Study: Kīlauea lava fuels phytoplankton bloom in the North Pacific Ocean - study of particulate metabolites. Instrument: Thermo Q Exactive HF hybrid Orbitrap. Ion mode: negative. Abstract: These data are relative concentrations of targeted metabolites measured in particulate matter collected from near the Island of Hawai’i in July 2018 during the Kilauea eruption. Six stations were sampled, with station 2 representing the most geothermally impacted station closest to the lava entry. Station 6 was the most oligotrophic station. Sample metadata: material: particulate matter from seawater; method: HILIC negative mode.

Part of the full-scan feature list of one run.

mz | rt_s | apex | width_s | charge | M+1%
60.9830 | 902 | 6.9e5 | 13 | - | -
118.9410 | 902 | 4.9e5 | 23 | - | -
106.0399 | 904 | 1.4e6 | 5 | - | -
210.9079 | 905 | 3.6e5 | 22 | - | -
61.9952 | 906 | 6.4e6 | 435 | - | -
61.0006 | 906 | 8.0e5 | 42 | - | -
62.9961 | 907 | 4.7e6 | 77 | - | -
61.0022 | 913 | 4.7e5 | 9 | - | -
60.8694 | 913 | 4.5e5 | 13 | - | -
60.9831 | 915 | 6.3e5 | 8 | - | -
133.9842 | 915 | 3.5e5 | 11 | - | -
106.0400 | 917 | 1.4e6 | 4 | - | -
83.0239 | 917 | 5.0e5 | 4 | - | -
107.0352 | 917 | 4.9e5 | 4 | - | -
109.0397 | 917 | 4.8e5 | 5 | - | -
133.9842 | 922 | 3.5e5 | 15 | - | -
132.9834 | 930 | 1.3e6 | 27 | - | -
114.9352 | 930 | 4.0e5 | 18 | - | -
106.0400 | 931 | 8.1e5 | 4 | - | -
60.9830 | 931 | 6.8e5 | 18 | - | -
61.1147 | 931 | 4.2e5 | 18 | - | -
83.0239 | 931 | 3.6e5 | 4 | - | -
135.9442 | 932 | 3.6e5 | 48 | - | -
60.8694 | 934 | 4.4e5 | 6 | - | -
106.0400 | 936 | 9.0e5 | 5 | - | -
107.0352 | 936 | 6.4e5 | 6 | - | -
60.9829 | 940 | 6.1e5 | 14 | - | -
60.8694 | 946 | 3.9e5 | 6 | - | -
106.0400 | 954 | 5.8e5 | 4 | - | -
60.9831 | 954 | 5.7e5 | 7 | - | -
240.8709 | 954 | 4.1e5 | 29 | - | -
106.0400 | 961 | 5.7e5 | 6 | - | -
74.9926 | 963 | 6.6e6 | 391 | - | -
60.9833 | 972 | 6.8e5 | 11 | - | -
83.0239 | 972 | 4.0e5 | 4 | - | -
106.0400 | 977 | 1.8e6 | 5 | - | -
107.0352 | 977 | 7.8e5 | 9 | - | -
83.0239 | 977 | 6.2e5 | 4 | - | -
109.0397 | 977 | 5.2e5 | 4 | - | -
133.9842 | 979 | 4.4e5 | 53 | - | -
106.0399 | 982 | 9.2e5 | 5 | - | -
107.0352 | 982 | 5.3e5 | 5 | - | -
60.8694 | 982 | 3.4e5 | 4 | - | -
61.0017 | 983 | 3.9e5 | 11 | - | -
60.8695 | 988 | 3.6e5 | 13 | - | -
132.9834 | 988 | 1.6e6 | 78 | - | -
60.9830 | 990 | 6.6e5 | 16 | - | -
194.9055 | 992 | 8.0e5 | 65 | - | -
106.0400 | 999 | 4.0e5 | 12 | - | -
117.9277 | 1000 | 6.3e5 | 65 | - | -
60.9830 | 1001 | 6.0e5 | 13 | - | -
99.9247 | 1002 | 3.8e5 | 67 | - | -
116.9275 | 1003 | 5.1e6 | 68 | - | -
62.9961 | 1003 | 4.3e6 | 49 | - | -
61.1147 | 1004 | 4.0e5 | 55 | - | -
60.8694 | 1004 | 4.0e5 | 14 | - | -
96.9590 | 1006 | 1.4e6 | 27 | - | -
106.0400 | 1010 | 8.3e5 | 6 | - | -
132.9834 | 1012 | 1.6e6 | 18 | - | -
107.0352 | 1016 | 3.9e5 | 4 | - | -
106.0400 | 1017 | 9.8e5 | 4 | - | -
83.0239 | 1017 | 3.8e5 | 5 | - | -
137.9396 | 1022 | 4.2e5 | 58 | - | -
60.8695 | 1023 | 3.8e5 | 13 | - | -
60.9831 | 1024 | 6.2e5 | 18 | - | -
133.9842 | 1025 | 4.5e5 | 51 | - | -
114.9352 | 1025 | 4.0e5 | 83 | - | -
94.9795 | 1026 | 1.6e6 | 177 | - | -
135.9442 | 1026 | 1.0e6 | 177 | - | -
114.9330 | 1037 | 4.3e5 | 12 | - | -
116.9275 | 1037 | 9.5e6 | 14 | - | -
194.9055 | 1037 | 1.3e6 | 14 | - | -
117.9277 | 1037 | 9.4e5 | 14 | 1 | 7
99.9247 | 1037 | 5.3e5 | 18 | - | -
60.9830 | 1040 | 6.4e5 | 19 | - | -
106.0400 | 1041 | 1.2e6 | 7 | - | -
107.0352 | 1041 | 5.4e5 | 6 | - | -
132.9834 | 1042 | 1.5e6 | 23 | - | -
61.1147 | 1050 | 3.9e5 | 13 | - | -
60.8694 | 1050 | 3.8e5 | 11 | - | -
133.9842 | 1050 | 4.7e5 | 58 | - | -
106.0400 | 1051 | 5.0e5 | 7 | - | -
132.9834 | 1053 | 1.5e6 | 5 | - | -
60.9829 | 1061 | 5.5e5 | 7 | - | -
106.0400 | 1062 | 1.1e6 | 4 | - | -
83.0239 | 1062 | 5.1e5 | 5 | - | -
60.8694 | 1062 | 3.6e5 | 11 | - | -
60.9830 | 1066 | 6.8e5 | 13 | - | -
102.9876 | 1070 | 8.4e5 | 188 | - | -
107.0352 | 1073 | 4.4e5 | 9 | - | -
109.0396 | 1073 | 3.7e5 | 6 | - | -
60.9829 | 1077 | 6.5e5 | 9 | - | -
61.9954 | 1079 | 5.2e6 | 4 | - | -
60.8694 | 1083 | 3.6e5 | 21 | - | -
132.9834 | 1084 | 1.5e6 | 43 | - | -
60.9830 | 1084 | 6.2e5 | 6 | - | -
106.0400 | 1087 | 7.9e5 | 12 | - | -
109.0397 | 1087 | 4.0e5 | 4 | - | -
61.1146 | 1088 | 4.3e5 | 9 | - | -
60.8695 | 1088 | 4.0e5 | 12 | - | -
61.0007 | 1089 | 7.0e5 | 47 | - | -
114.9352 | 1091 | 4.4e5 | 113 | - | -
60.9829 | 1103 | 6.6e5 | 13 | - | -
61.1147 | 1106 | 4.1e5 | 13 | - | -
107.0352 | 1106 | 3.6e5 | 7 | - | -
133.9842 | 1108 | 4.4e5 | 66 | - | -
106.0399 | 1109 | 7.0e5 | 6 | - | -
61.0012 | 1118 | 5.5e5 | 13 | - | -
61.1146 | 1118 | 3.4e5 | 6 | - | -
132.9834 | 1119 | 1.5e6 | 34 | - | -
60.9830 | 1120 | 6.3e5 | 16 | - | -
61.1146 | 1122 | 3.6e5 | 6 | - | -
106.0400 | 1129 | 2.1e6 | 3 | - | -
107.0352 | 1129 | 1.0e6 | 3 | - | -
83.0239 | 1129 | 8.4e5 | 4 | - | -
109.0397 | 1129 | 7.9e5 | 5 | - | -
91.0290 | 1129 | 4.8e5 | 6 | - | -
238.8918 | 1132 | 9.1e5 | 11 | - | -
76.9902 | 1135 | 1.1e6 | 390 | - | -
62.9961 | 1136 | 4.3e6 | 140 | - | -
107.0352 | 1138 | 3.6e5 | 12 | - | -
106.0400 | 1139 | 8.4e5 | 15 | - | -
60.8694 | 1140 | 3.6e5 | 6 | - | -
132.9834 | 1141 | 1.5e6 | 20 | - | -
61.1147 | 1141 | 3.7e5 | 47 | - | -
190.9745 | 1147 | 4.8e5 | 365 | - | -
106.0400 | 1151 | 8.5e5 | 6 | - | -
107.0352 | 1151 | 3.6e5 | 6 | - | -
60.9830 | 1152 | 6.2e5 | 13 | - | -
206.9522 | 1153 | 4.3e5 | 358 | - | -
61.0007 | 1154 | 6.3e5 | 17 | - | -
60.0080 | 1163 | 1.1e6 | 352 | 1 | 10
114.9352 | 1164 | 4.0e5 | 27 | - | -
106.0400 | 1166 | 9.0e5 | 11 | - | -
107.0352 | 1166 | 4.8e5 | 6 | - | -
102.9876 | 1167 | 1.0e6 | 127 | - | -
60.9831 | 1167 | 7.2e5 | 35 | - | -
114.9351 | 1171 | 3.6e5 | 5 | - | -
60.8695 | 1178 | 4.0e5 | 13 | - | -
132.9834 | 1182 | 1.5e6 | 45 | - | -
106.0400 | 1184 | 1.1e6 | 4 | - | -
107.0352 | 1184 | 5.4e5 | 7 | - | -
83.0239 | 1184 | 5.0e5 | 9 | - | -
109.0397 | 1184 | 4.1e5 | 4 | - | -
61.1146 | 1187 | 4.1e5 | 13 | - | -
62.9961 | 1191 | 4.3e6 | 76 | - | -
75.9934 | 1191 | 9.4e5 | 391 | - | -
106.0400 | 1194 | 8.1e5 | 5 | - | -
109.0397 | 1194 | 3.9e5 | 5 | - | -
60.8695 | 1194 | 3.5e5 | 15 | - | -
133.9842 | 1196 | 4.2e5 | 131 | - | -
114.9352 | 1196 | 3.8e5 | 22 | - | -
123.9011 | 1203 | 5.5e5 | 253 | - | -
61.1146 | 1203 | 3.7e5 | 17 | - | -
60.9831 | 1205 | 6.6e5 | 22 | - | -
132.9834 | 1206 | 1.5e6 | 9 | - | -
114.9352 | 1208 | 4.0e5 | 12 | - | -
114.9351 | 1211 | 3.5e5 | 6 | - | -
106.0400 | 1213 | 1.3e6 | 9 | - | -
109.0397 | 1213 | 4.8e5 | 5 | - | -
61.1146 | 1217 | 3.5e5 | 7 | - | -
132.9834 | 1218 | 1.4e6 | 6 | - | -
60.9831 | 1218 | 6.7e5 | 14 | - | -
132.9834 | 1222 | 1.6e6 | 9 | - | -
94.9795 | 1222 | 1.3e6 | 40 | - | -
114.9352 | 1223 | 3.8e5 | 18 | - | -
106.0400 | 1226 | 1.2e6 | 6 | - | -
60.9829 | 1226 | 6.7e5 | 6 | - | -
109.0397 | 1226 | 4.8e5 | 6 | - | -
83.0239 | 1226 | 4.5e5 | 7 | - | -
107.0352 | 1227 | 5.5e5 | 6 | - | -
60.9829 | 1230 | 6.1e5 | 6 | - | -
106.0400 | 1233 | 9.7e5 | 5 | - | -
61.0006 | 1233 | 7.0e5 | 78 | - | -
114.9352 | 1235 | 3.7e5 | 9 | - | -
148.9611 | 1239 | 1.0e6 | 382 | - | -
60.9830 | 1239 | 5.3e5 | 11 | - | -
106.0400 | 1240 | 7.8e5 | 8 | - | -
61.0014 | 1242 | 5.3e5 | 6 | - | -
132.9834 | 1245 | 1.5e6 | 19 | - | -
109.0397 | 1246 | 3.8e5 | 11 | - | -
61.1147 | 1246 | 4.3e5 | 30 | - | -
114.9352 | 1246 | 4.3e5 | 5 | - | -
60.8694 | 1246 | 3.9e5 | 5 | - | -
80.9640 | 1248 | 5.7e5 | 25 | - | -
61.1146 | 1249 | 3.9e5 | 13 | - | -
107.0353 | 1251 | 4.6e5 | 4 | - | -
60.9831 | 1253 | 6.4e5 | 22 | - | -
94.9795 | 1255 | 1.2e6 | 24 | - | -
106.0400 | 1256 | 1.6e6 | 6 | - | -
132.9834 | 1256 | 1.6e6 | 21 | - | -
109.0397 | 1256 | 6.3e5 | 6 | - | -
107.0353 | 1256 | 6.1e5 | 7 | - | -
83.0239 | 1256 | 5.7e5 | 6 | - | -
114.9352 | 1256 | 3.9e5 | 11 | - | -
134.9810 | 1266 | 5.5e5 | 384 | - | -
94.9795 | 1268 | 1.2e6 | 8 | - | -
60.9831 | 1269 | 5.3e5 | 3 | - | -
61.1146 | 1269 | 3.9e5 | 8 | - | -
106.0400 | 1272 | 1.4e6 | 10 | 1 | 8
